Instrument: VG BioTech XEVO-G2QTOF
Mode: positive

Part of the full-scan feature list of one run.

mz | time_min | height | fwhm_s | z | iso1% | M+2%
285.117 | 0.95 | 6.4e2 | 2 | - | - | -
558.090 | 0.95 | 4.5e2 | 3 | - | - | -
344.133 | 0.95 | 1.0e3 | 3 | - | - | -
158.117 | 0.95 | 9.8e2 | 3 | - | - | -
187.107 | 0.95 | 8.0e2 | 2 | - | - | -
153.075 | 0.95 | 7.2e2 | 3 | - | - | -
183.070 | 0.95 | 5.6e2 | 1 | - | - | -
141.018 | 0.95 | 5.2e2 | 2 | - | - | -
247.055 | 0.95 | 5.0e2 | 1 | - | - | -
275.070 | 0.95 | 5.0e2 | 2 | - | - | -
175.108 | 0.95 | 1.3e3 | 3 | - | - | -
99.044 | 0.95 | 1.2e3 | 3 | - | - | -
225.016 | 0.95 | 1.2e3 | 3 | - | - | -
199.063 | 0.95 | 9.5e2 | 2 | 1 | 14 | -
294.189 | 0.95 | 6.4e2 | 1 | - | - | -
95.049 | 0.95 | 6.0e2 | 3 | - | - | -
705.183 | 0.95 | 5.3e2 | 1 | - | - | -
523.187 | 0.95 | 4.9e2 | 1 | - | - | -
199.148 | 0.95 | 4.4e2 | 1 | - | - | -
289.089 | 0.95 | 1.0e3 | 1 | 1 | 18 | -
189.040 | 0.95 | 8.8e2 | 3 | - | - | -
101.060 | 0.95 | 7.1e2 | 2 | - | - | -
131.124 | 0.95 | 5.5e2 | 1 | - | - | -
163.041 | 0.95 | 4.8e2 | 1 | - | - | -
115.038 | 0.95 | 1.2e3 | 4 | - | - | -
441.098 | 0.95 | 1.0e3 | 3 | - | - | -
738.158 | 0.95 | 6.6e2 | 1 | 1 | 39 | -
496.201 | 0.95 | 5.5e2 | 2 | - | - | -
137.080 | 0.95 | 5.4e2 | 3 | - | - | -
272.110 | 0.95 | 5.0e2 | 1 | - | - | -
307.091 | 0.95 | 1.2e3 | 1 | - | - | -
136.075 | 0.95 | 7.8e2 | 2 | - | - | -
182.080 | 0.95 | 6.2e2 | 3 | - | - | -
154.085 | 0.95 | 5.2e2 | 2 | - | - | -
166.087 | 0.95 | 4.3e2 | 4 | - | - | -
206.102 | 0.96 | 9.0e2 | 3 | - | - | -
326.114 | 0.96 | 7.8e2 | 1 | 1 | 18 | -
271.076 | 0.96 | 6.8e2 | 1 | - | - | -
783.224 | 0.96 | 6.1e2 | 1 | 1 | 41 | -
133.049 | 0.96 | 5.2e2 | 1 | - | - | -
147.061 | 0.96 | 4.8e2 | 1 | - | - | -
177.039 | 0.96 | 4.3e2 | 3 | - | - | -
256.080 | 0.96 | 1.0e3 | 3 | - | - | -
543.146 | 0.96 | 1.2e3 | 1 | - | - | -
188.128 | 0.96 | 6.8e2 | 2 | - | - | -
738.148 | 0.96 | 5.9e2 | 2 | - | - | -
460.210 | 0.96 | 5.7e2 | 1 | - | - | -
576.095 | 0.96 | 5.3e2 | 2 | - | - | -
525.670 | 0.96 | 5.0e2 | 2 | - | - | -
275.067 | 0.96 | 4.7e2 | 1 | - | - | -
144.136 | 0.96 | 4.5e2 | 2 | - | - | -
128.070 | 0.96 | 7.2e2 | 2 | - | - | -
686.251 | 0.96 | 6.9e2 | 1 | - | - | -
490.171 | 0.96 | 6.5e2 | 1 | - | - | -
805.179 | 0.96 | 6.0e2 | 3 | - | - | -
309.104 | 0.96 | 5.5e2 | 1 | - | - | -
200.166 | 0.96 | 5.3e2 | 3 | - | - | -
659.177 | 0.97 | 4.5e2 | 2 | - | - | -
352.136 | 0.97 | 1.2e3 | 1 | - | - | -
525.167 | 0.97 | 9.7e2 | 3 | - | - | -
476.160 | 0.97 | 5.4e2 | 1 | - | - | -
351.069 | 0.97 | 1.0e3 | 3 | - | - | -
396.035 | 0.97 | 1.0e3 | 1 | - | - | -
354.107 | 0.97 | 6.7e2 | 2 | - | - | -
241.073 | 0.97 | 4.3e2 | 1 | - | - | -
179.048 | 0.97 | 1.0e3 | 3 | - | - | -
202.142 | 0.97 | 5.7e2 | 3 | - | - | -
204.088 | 0.97 | 7.8e2 | 2 | - | - | -
460.200 | 0.98 | 1.1e3 | 2 | - | - | -
241.153 | 0.98 | 9.1e2 | 2 | - | - | -
181.051 | 0.98 | 6.3e2 | 2 | - | - | -
199.061 | 0.98 | 4.2e2 | 1 | - | - | -
147.076 | 0.98 | 1.1e3 | 3 | - | - | -
294.194 | 0.98 | 4.6e2 | 2 | - | - | -
99.041 | 0.98 | 4.5e2 | 1 | - | - | -
277.028 | 0.99 | 7.1e2 | 1 | - | - | -
189.034 | 0.99 | 7.0e2 | 1 | - | - | -
332.143 | 0.99 | 4.3e2 | 1 | - | - | -
157.012 | 0.99 | 7.3e2 | 5 | - | - | -
72.081 | 0.99 | 4.3e2 | 2 | - | - | -
344.089 | 1.00 | 7.2e2 | 2 | - | - | -
139.039 | 1.00 | 4.6e2 | 2 | - | - | -
352.135 | 1.00 | 8.2e2 | 1 | - | - | -
163.061 | 1.00 | 7.3e2 | 1 | - | - | -
351.068 | 1.01 | 4.8e2 | 1 | - | - | -
463.060 | 1.02 | 7.8e2 | 3 | 1 | 30 | 23
517.001 | 1.02 | 5.5e2 | 2 | - | - | -
344.089 | 1.02 | 7.5e2 | 1 | - | - | -
405.005 | 1.02 | 5.2e2 | 3 | - | - | -
307.088 | 1.03 | 4.6e2 | 1 | - | - | -
263.012 | 1.03 | 9.8e2 | 1 | - | - | -
325.118 | 1.03 | 5.1e2 | 1 | - | - | -
263.016 | 1.04 | 8.8e2 | 1 | - | - | -
124.040 | 1.04 | 5.3e2 | 2 | - | - | -
405.009 | 1.04 | 4.9e2 | 1 | - | - | -
396.036 | 1.04 | 6.4e2 | 1 | - | - | -
128.107 | 1.04 | 6.0e2 | 1 | - | - | -
275.991 | 1.04 | 5.6e2 | 1 | - | - | -
307.096 | 1.05 | 4.4e2 | 1 | - | - | -
396.030 | 1.05 | 4.2e2 | 1 | - | - | -
383.084 | 1.05 | 4.5e2 | 2 | - | - | -
160.060 | 1.08 | 1.3e3 | 4 | - | - | -
131.033 | 1.08 | 4.9e2 | 3 | - | - | -
127.038 | 1.09 | 4.6e2 | 3 | - | - | -
175.023 | 1.09 | 6.9e2 | 3 | - | - | -
263.016 | 1.09 | 7.1e2 | 1 | - | - | -
381.077 | 1.10 | 9.3e2 | 1 | - | - | -
175.020 | 1.10 | 5.1e2 | 1 | - | - | -
263.018 | 1.11 | 6.2e2 | 2 | - | - | -
141.959 | 1.11 | 5.2e2 | 4 | - | - | -
157.016 | 1.11 | 4.5e2 | 1 | - | - | -
175.023 | 1.12 | 4.7e2 | 2 | - | - | -
130.969 | 1.12 | 4.5e2 | 1 | - | - | -
344.090 | 1.12 | 4.9e2 | 2 | - | - | -
141.955 | 1.12 | 4.3e2 | 1 | - | - | -
128.950 | 1.14 | 4.8e2 | 4 | - | - | -
188.091 | 1.14 | 7.2e2 | 3 | - | - | -
158.962 | 1.14 | 6.8e2 | 3 | - | - | -
132.138 | 1.14 | 6.3e2 | 1 | - | - | -
118.086 | 1.15 | 5.0e2 | 1 | - | - | -
142.122 | 1.16 | 4.5e2 | 2 | - | - | -
381.077 | 1.16 | 4.8e2 | 2 | - | - | -
157.014 | 1.17 | 6.1e2 | 3 | - | - | -
141.956 | 1.19 | 8.0e2 | 1 | - | - | -
118.086 | 1.20 | 6.6e2 | 3 | - | - | -
157.014 | 1.20 | 6.6e2 | 1 | - | - | -
157.010 | 1.20 | 4.6e2 | 2 | - | - | -
130.966 | 1.21 | 5.7e2 | 7 | - | - | -
124.038 | 1.21 | 7.5e2 | 1 | - | - | -
174.076 | 1.22 | 7.4e2 | 4 | - | - | -
128.070 | 1.22 | 4.4e2 | 3 | - | - | -
256.083 | 1.22 | 6.1e2 | 2 | - | - | -
256.078 | 1.22 | 6.8e2 | 2 | - | - | -
124.040 | 1.23 | 5.0e2 | 2 | - | - | -
130.967 | 1.26 | 5.4e2 | 3 | - | - | -
157.012 | 1.26 | 4.5e2 | 1 | - | - | -
133.139 | 1.27 | 4.9e2 | 1 | - | - | -
160.096 | 1.28 | 7.7e2 | 2 | - | - | -
130.046 | 1.28 | 4.4e2 | 1 | - | - | -
307.095 | 1.29 | 1.2e3 | 3 | - | - | -
352.042 | 1.29 | 4.9e2 | 3 | - | - | -
337.086 | 1.30 | 4.5e2 | 2 | - | - | -
160.059 | 1.30 | 4.7e2 | 2 | - | - | -
307.099 | 1.31 | 6.5e2 | 1 | - | - | -
142.122 | 1.32 | 5.8e2 | 2 | - | - | -
335.073 | 1.33 | 7.2e2 | 1 | - | - | -
309.093 | 1.34 | 7.2e2 | 2 | - | - | -
150.058 | 1.34 | 5.4e2 | 2 | - | - | -
182.080 | 1.35 | 6.9e2 | 3 | - | - | -
309.089 | 1.35 | 7.1e2 | 2 | - | - | -
335.069 | 1.36 | 6.4e2 | 2 | - | - | -
198.145 | 1.36 | 5.3e2 | 2 | - | - | -
309.099 | 1.36 | 9.0e2 | 1 | - | - | -
344.130 | 1.36 | 5.3e2 | 1 | - | - | -
310.092 | 1.37 | 5.8e2 | 1 | - | - | -
335.074 | 1.37 | 7.0e2 | 1 | - | - | -
344.138 | 1.37 | 5.1e2 | 1 | - | - | -
309.093 | 1.39 | 1.4e3 | 4 | - | - | -
229.154 | 1.40 | 9.6e2 | 4 | - | - | -
310.092 | 1.40 | 6.2e2 | 2 | - | - | -
233.058 | 1.40 | 5.5e2 | 2 | - | - | -
181.051 | 1.41 | 4.5e2 | 4 | - | - | -
310.089 | 1.43 | 5.0e2 | 1 | - | - | -
141.961 | 1.44 | 9.2e2 | 1 | - | - | -
128.950 | 1.44 | 5.7e2 | 4 | - | - | -
137.060 | 1.45 | 7.9e2 | 3 | - | - | -
154.085 | 1.46 | 4.6e2 | 3 | - | - | -
157.014 | 1.48 | 4.4e2 | 4 | - | - | -
157.011 | 1.50 | 4.2e2 | 1 | - | - | -
188.089 | 1.52 | 4.5e2 | 1 | 1 | 15 | -
129.018 | 1.52 | 8.4e2 | 6 | - | - | -
139.002 | 1.52 | 5.1e2 | 6 | - | - | -
130.966 | 1.54 | 7.4e2 | 9 | - | - | -
200.163 | 1.54 | 4.6e2 | 4 | - | - | -
128.953 | 1.56 | 4.3e2 | 1 | - | - | -
188.091 | 1.59 | 5.8e2 | 6 | - | - | -
294.190 | 1.61 | 4.5e2 | 2 | - | - | -
128.949 | 1.61 | 6.2e2 | 5 | - | - | -
344.098 | 1.63 | 4.8e2 | 1 | - | - | -
129.018 | 1.63 | 5.3e2 | 3 | - | - | -
182.080 | 1.65 | 5.3e2 | 1 | - | - | -
202.181 | 1.65 | 4.5e2 | 1 | - | - | -
229.153 | 1.65 | 5.3e2 | 3 | - | - | -
229.156 | 1.69 | 5.7e2 | 2 | - | - | -
186.956 | 1.70 | 5.9e2 | 4 | - | - | -
241.154 | 1.70 | 5.2e2 | 4 | - | - | -
141.958 | 1.71 | 1.4e3 | 19 | - | - | -
202.144 | 1.73 | 5.3e2 | 3 | - | - | -
130.050 | 1.74 | 1.2e3 | 7 | - | - | -
172.060 | 1.74 | 4.2e2 | 1 | - | - | -
333.140 | 1.74 | 6.4e2 | 1 | - | - | -
199.156 | 1.74 | 4.3e2 | 1 | - | - | -
251.139 | 1.74 | 8.4e2 | 3 | - | - | -
292.025 | 1.75 | 5.1e2 | 1 | - | - | -
127.038 | 1.75 | 4.3e2 | 0 | - | - | -
277.068 | 1.75 | 4.8e2 | 3 | - | - | -
277.073 | 1.76 | 5.2e2 | 1 | - | - | -
199.152 | 1.77 | 8.3e2 | 1 | - | - | -
332.137 | 1.78 | 7.4e2 | 1 | - | - | -
136.076 | 1.78 | 5.9e2 | 3 | - | - | -
242.137 | 1.79 | 7.9e2 | 1 | - | - | -
176.091 | 1.79 | 8.1e2 | 5 | - | - | -
203.083 | 1.79 | 5.3e2 | 1 | - | - | -
242.141 | 1.80 | 1.1e3 | 2 | - | - | -
251.139 | 1.80 | 4.2e2 | 1 | - | - | -
332.134 | 1.81 | 4.3e2 | 1 | - | - | -
142.122 | 1.82 | 4.3e2 | 3 | - | - | -
122.068 | 1.83 | 1.2e3 | 4 | - | - | -
139.094 | 1.83 | 4.3e2 | 1 | - | - | -
353.139 | 1.83 | 7.0e2 | 1 | - | - | -
268.103 | 1.86 | 5.3e2 | 2 | - | - | -
167.070 | 1.87 | 7.4e2 | 3 | - | - | -
200.162 | 1.87 | 5.6e2 | 1 | - | - | -
146.059 | 1.87 | 8.8e2 | 3 | - | - | -
138.092 | 1.87 | 4.3e2 | 1 | - | - | -
200.166 | 1.87 | 5.5e2 | 3 | - | - | -
181.050 | 1.87 | 5.4e2 | 5 | - | - | -
476.128 | 1.87 | 5.1e2 | 1 | - | - | -
188.128 | 1.87 | 4.4e2 | 1 | - | - | -
86.096 | 1.87 | 1.0e3 | 7 | - | - | -
130.966 | 1.88 | 8.7e2 | 13 | - | - | -
352.147 | 1.88 | 8.3e2 | 1 | - | - | -
352.135 | 1.88 | 1.2e3 | 1 | - | - | -
325.139 | 1.88 | 4.2e2 | 0 | - | - | -
167.074 | 1.88 | 4.5e2 | 1 | - | - | -
212.091 | 1.89 | 5.4e2 | 2 | 1 | 24 | -
186.957 | 1.89 | 5.2e2 | 3 | - | - | -
128.950 | 1.89 | 6.1e2 | 4 | - | - | -
352.140 | 1.89 | 7.2e2 | 2 | - | - | -
241.154 | 1.90 | 1.0e3 | 4 | - | - | -
305.169 | 1.91 | 4.4e2 | 1 | - | - | -
364.233 | 1.91 | 6.5e2 | 3 | - | - | -
152.055 | 1.91 | 4.3e2 | 2 | - | - | -
152.058 | 1.92 | 6.0e2 | 2 | - | - | -
305.173 | 1.93 | 5.6e2 | 1 | - | - | -
186.076 | 1.93 | 4.8e2 | 4 | - | - | -
197.081 | 1.93 | 9.8e2 | 3 | - | - | -
139.038 | 1.94 | 8.9e2 | 2 | - | - | -
181.049 | 1.95 | 7.3e2 | 3 | - | - | -
139.040 | 1.95 | 8.8e2 | 1 | - | - | -
186.957 | 1.95 | 5.4e2 | 5 | - | - | -
259.073 | 1.95 | 6.3e2 | 4 | - | - | -
128.951 | 1.97 | 5.9e2 | 4 | - | - | -
141.958 | 1.97 | 9.0e2 | 8 | - | - | -
146.059 | 1.97 | 7.0e2 | 3 | - | - | -
203.185 | 1.97 | 4.9e2 | 1 | - | - | -
165.055 | 1.97 | 4.3e2 | 1 | - | - | -
237.087 | 1.98 | 1.2e3 | 3 | - | - | -
306.039 | 1.98 | 4.8e2 | 3 | - | - | -
141.961 | 1.98 | 4.6e2 | 1 | - | - | -
241.157 | 1.98 | 7.0e2 | 1 | - | - | -
138.092 | 1.98 | 5.0e2 | 3 | - | - | -
415.106 | 1.98 | 4.5e2 | 1 | - | - | -
291.083 | 1.98 | 5.9e2 | 2 | - | - | -
121.064 | 1.99 | 6.0e2 | 4 | - | - | -
211.060 | 1.99 | 4.3e2 | 1 | - | - | -
165.052 | 1.99 | 4.4e2 | 2 | - | - | -
241.155 | 2.00 | 7.6e2 | 1 | - | - | -
259.076 | 2.00 | 7.0e2 | 1 | - | - | -
325.144 | 2.00 | 6.8e2 | 1 | - | - | -
325.136 | 2.00 | 1.0e3 | 1 | - | - | -
229.154 | 2.00 | 5.0e2 | 1 | - | - | -
363.159 | 2.01 | 6.4e2 | 2 | - | - | -
476.133 | 2.01 | 4.9e2 | 1 | - | - | -
222.096 | 2.01 | 6.6e2 | 2 | - | - | -
254.165 | 2.01 | 4.3e2 | 1 | - | - | -
352.129 | 2.01 | 7.6e2 | 1 | - | - | -
254.159 | 2.01 | 6.1e2 | 1 | - | - | -
211.060 | 2.01 | 5.8e2 | 1 | - | - | -
173.571 | 2.01 | 5.5e2 | 2 | - | - | -
204.080 | 2.02 | 1.0e3 | 1 | - | - | -
355.103 | 2.02 | 7.5e2 | 2 | - | - | -
124.036 | 2.02 | 5.1e2 | 1 | - | - | -
308.194 | 2.02 | 6.7e2 | 1 | - | - | -
124.039 | 2.02 | 5.1e2 | 2 | - | - | -
163.086 | 2.02 | 4.4e2 | 2 | - | - | -
355.097 | 2.03 | 4.3e2 | 2 | - | - | -
468.144 | 2.04 | 6.1e2 | 1 | - | - | -
222.095 | 2.04 | 5.9e2 | 1 | - | - | -
259.075 | 2.04 | 4.7e2 | 1 | - | - | -
141.959 | 2.04 | 5.6e2 | 1 | - | - | -
240.161 | 2.04 | 6.0e2 | 0 | - | - | -
353.136 | 2.04 | 4.5e2 | 1 | - | - | -
169.107 | 2.05 | 6.7e2 | 2 | - | - | -
582.161 | 2.05 | 4.6e2 | 1 | - | - | -
480.243 | 2.05 | 8.0e2 | 1 | - | - | -
233.981 | 2.05 | 6.9e2 | 3 | - | - | -
141.957 | 2.05 | 6.1e2 | 1 | - | - | -
318.041 | 2.05 | 8.7e2 | 1 | - | - | -
127.038 | 2.05 | 7.0e2 | 3 | - | - | -
480.249 | 2.05 | 6.5e2 | 3 | - | - | -
240.154 | 2.06 | 7.3e2 | 1 | - | - | -
355.108 | 2.06 | 5.0e2 | 1 | - | - | -
319.053 | 2.06 | 4.3e2 | 1 | - | - | -
432.233 | 2.06 | 5.9e2 | 1 | - | - | -
145.048 | 2.07 | 9.9e2 | 2 | - | - | -
229.108 | 2.07 | 8.4e2 | 3 | - | - | -
400.148 | 2.07 | 4.4e2 | 2 | - | - | -
85.027 | 2.07 | 4.3e2 | 1 | - | - | -
229.110 | 2.07 | 8.4e2 | 1 | - | - | -
474.102 | 2.07 | 5.9e2 | 1 | - | - | -
240.159 | 2.07 | 1.4e3 | 4 | 1 | 24 | -
432.214 | 2.07 | 1.3e3 | 2 | - | - | -
197.060 | 2.07 | 6.3e2 | 5 | - | - | -
169.104 | 2.07 | 5.7e2 | 3 | - | - | -
172.578 | 2.08 | 1.0e3 | 2 | - | - | -
158.090 | 2.08 | 5.4e2 | 3 | - | - | -
318.042 | 2.08 | 7.4e2 | 2 | - | - | -
605.234 | 2.09 | 9.0e2 | 1 | - | - | -
172.580 | 2.09 | 8.4e2 | 2 | - | - | -
197.056 | 2.09 | 8.1e2 | 3 | - | - | -
209.051 | 2.12 | 5.8e2 | 2 | - | - | -
209.045 | 2.12 | 9.5e2 | 3 | 1 | 25 | -
356.105 | 2.12 | 4.9e2 | 1 | - | - | -
382.190 | 2.12 | 4.3e2 | 1 | - | - | -
128.951 | 2.12 | 4.4e2 | 5 | - | - | -
476.129 | 2.13 | 4.3e2 | 1 | - | - | -
190.052 | 2.13 | 5.4e2 | 1 | - | - | -
271.075 | 2.13 | 9.4e2 | 4 | - | - | -
182.117 | 2.13 | 8.2e2 | 3 | - | - | -
467.060 | 2.13 | 7.1e2 | 1 | - | - | -
293.117 | 2.13 | 9.9e2 | 3 | 1 | 15 | -
311.126 | 2.13 | 9.4e2 | 3 | - | - | -
186.956 | 2.13 | 5.4e2 | 8 | - | - | -
371.096 | 2.13 | 5.8e2 | 1 | - | - | -
197.045 | 2.13 | 5.3e2 | 1 | - | - | -
426.024 | 2.14 | 5.3e2 | 1 | - | - | -
356.101 | 2.14 | 7.6e2 | 1 | 1 | 23 | -
426.016 | 2.14 | 5.1e2 | 1 | - | - | -
345.145 | 2.14 | 1.4e3 | 3 | - | - | -
311.129 | 2.14 | 8.3e2 | 2 | - | - | -
150.077 | 2.15 | 5.1e2 | 1 | - | - | -
190.047 | 2.15 | 4.6e2 | 1 | - | - | -
150.073 | 2.15 | 7.2e2 | 2 | 2 | 22 | -
382.185 | 2.15 | 4.8e2 | 3 | 1 | 35 | -
370.242 | 2.15 | 4.4e2 | 2 | - | - | -
426.026 | 2.15 | 9.0e2 | 1 | 1 | 29 | -
197.045 | 2.15 | 6.2e2 | 2 | - | - | -
152.073 | 2.15 | 4.7e2 | 1 | - | - | -
488.171 | 2.16 | 5.0e2 | 2 | - | - | -
190.107 | 2.16 | 7.6e2 | 2 | - | - | -
373.108 | 2.16 | 7.0e2 | 1 | - | - | -
371.098 | 2.16 | 8.8e2 | 2 | 1 | 21 | -
409.050 | 2.16 | 5.1e2 | 0 | - | - | -
467.052 | 2.17 | 1.2e3 | 4 | - | - | -
328.207 | 2.17 | 6.3e2 | 1 | - | - | -
271.071 | 2.17 | 4.2e2 | 1 | - | - | -
353.087 | 2.17 | 1.4e3 | 4 | - | - | -
321.095 | 2.17 | 1.4e3 | 3 | - | - | -
426.029 | 2.17 | 6.3e2 | 1 | - | - | -
798.132 | 2.17 | 4.9e2 | 1 | 1 | 65 | -
409.058 | 2.17 | 4.8e2 | 1 | - | - | -
111.042 | 2.17 | 4.5e2 | 1 | - | - | -
181.049 | 2.17 | 7.7e2 | 1 | - | - | -
121.085 | 2.18 | 5.1e2 | 2 | - | - | -
488.180 | 2.18 | 6.3e2 | 3 | - | - | -
259.130 | 2.18 | 5.9e2 | 1 | - | - | -
313.094 | 2.18 | 5.8e2 | 2 | - | - | -
179.034 | 2.18 | 5.8e2 | 4 | - | - | -
443.166 | 2.18 | 4.3e2 | 1 | - | - | -
371.089 | 2.19 | 4.5e2 | 1 | - | - | -
605.229 | 2.19 | 5.3e2 | 2 | - | - | -
411.068 | 2.19 | 9.9e2 | 1 | - | - | -
337.091 | 2.19 | 6.4e2 | 3 | - | - | -
129.054 | 2.19 | 4.8e2 | 7 | - | - | -
798.143 | 2.19 | 4.5e2 | 2 | - | - | -
157.049 | 2.19 | 7.4e2 | 7 | - | - | -
371.098 | 2.19 | 9.7e2 | 1 | 1 | 24 | -
139.039 | 2.19 | 7.9e2 | 5 | - | - | -
426.029 | 2.19 | 7.4e2 | 1 | - | - | -
313.090 | 2.19 | 4.3e2 | 0 | 1 | 19 | -
443.158 | 2.20 | 4.8e2 | 2 | 1 | 36 | -
111.045 | 2.20 | 4.6e2 | 2 | - | - | -
156.101 | 2.20 | 7.0e2 | 2 | - | - | -
249.124 | 2.20 | 5.2e2 | 1 | - | - | -
400.147 | 2.20 | 6.7e2 | 3 | - | - | -
141.961 | 2.20 | 4.2e2 | 1 | - | - | -
224.164 | 2.21 | 1.1e3 | 1 | - | - | -
345.174 | 2.21 | 6.5e2 | 1 | - | - | -
164.582 | 2.22 | 1.2e3 | 2 | - | - | -
234.113 | 2.22 | 9.3e2 | 3 | - | - | -
224.164 | 2.22 | 1.2e3 | 1 | - | - | -
427.209 | 2.22 | 1.0e3 | 3 | - | - | -
253.146 | 2.22 | 4.4e2 | 2 | - | - | -
467.045 | 2.23 | 5.5e2 | 1 | - | - | -
181.051 | 2.24 | 5.7e2 | 1 | - | - | -
141.958 | 2.24 | 5.1e2 | 3 | - | - | -
345.180 | 2.24 | 4.9e2 | 1 | - | - | -
167.069 | 2.24 | 7.0e2 | 2 | - | - | -
411.064 | 2.24 | 5.7e2 | 3 | - | - | -
327.107 | 2.24 | 5.6e2 | 2 | - | - | -
249.123 | 2.24 | 4.4e2 | 1 | - | - | -
373.113 | 2.24 | 1.1e3 | 3 | - | - | -
373.121 | 2.24 | 6.8e2 | 2 | - | - | -
153.054 | 2.25 | 6.0e2 | 2 | - | - | -
138.055 | 2.25 | 5.8e2 | 4 | - | - | -
411.070 | 2.26 | 4.7e2 | 1 | 1 | 26 | -
147.064 | 2.26 | 6.1e2 | 6 | - | - | -
245.095 | 2.26 | 5.5e2 | 1 | - | - | -
307.092 | 2.26 | 8.4e2 | 1 | - | - | -
